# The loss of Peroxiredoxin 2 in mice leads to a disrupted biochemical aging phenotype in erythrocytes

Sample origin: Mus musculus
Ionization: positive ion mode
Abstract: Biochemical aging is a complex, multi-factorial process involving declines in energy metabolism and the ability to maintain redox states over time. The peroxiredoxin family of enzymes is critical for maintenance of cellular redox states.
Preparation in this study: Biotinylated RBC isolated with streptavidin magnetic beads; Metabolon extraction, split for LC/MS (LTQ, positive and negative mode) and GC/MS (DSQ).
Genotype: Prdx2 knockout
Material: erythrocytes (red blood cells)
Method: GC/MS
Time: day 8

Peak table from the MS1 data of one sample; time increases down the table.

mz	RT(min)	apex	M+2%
141.3	4.89	1.1e5	-
116.1	4.89	1.0e5	-
209.1	4.89	9.3e4	-
87.1	4.89	7.9e4	-
61.1	4.89	7.5e4	-
189.3	4.89	7.3e4	-
115.2	4.89	6.5e4	-
146.2	4.90	1.4e5	-
167.1	4.90	7.1e4	-
195.2	4.90	1.8e5	-
267.3	4.91	8.1e4	-
281.1	4.91	1.7e5	-
66.1	4.92	1.8e5	-
96.1	4.92	6.3e4	-
176.2	4.93	9.8e4	-
204.0	4.93	8.9e4	-
133.0	4.93	8.3e4	-
131.0	4.93	7.4e4	-
86.1	4.93	7.3e4	-
225.2	4.93	6.5e4	-
101.2	4.93	1.0e5	-
99.9	4.94	9.5e4	-
193.0	4.94	7.2e4	-
283.2	4.98	6.4e4	-
146.3	4.98	8.3e4	-
65.8	4.98	7.2e4	-
96.0	5.00	6.4e4	-
144.2	5.02	1.7e5	-
131.1	5.02	1.4e5	-
203.2	5.02	8.9e4	-
58.2	5.02	8.8e4	-
74.1	5.02	2.4e5	-
59.1	5.02	1.6e5	-
86.2	5.02	9.6e4	-
56.1	5.02	6.9e4	-
55.1	5.03	8.2e4	-
120.3	5.03	6.0e4	-
84.0	5.04	6.6e4	-
355.1	5.04	1.7e5	18
71.4	5.04	8.7e4	-
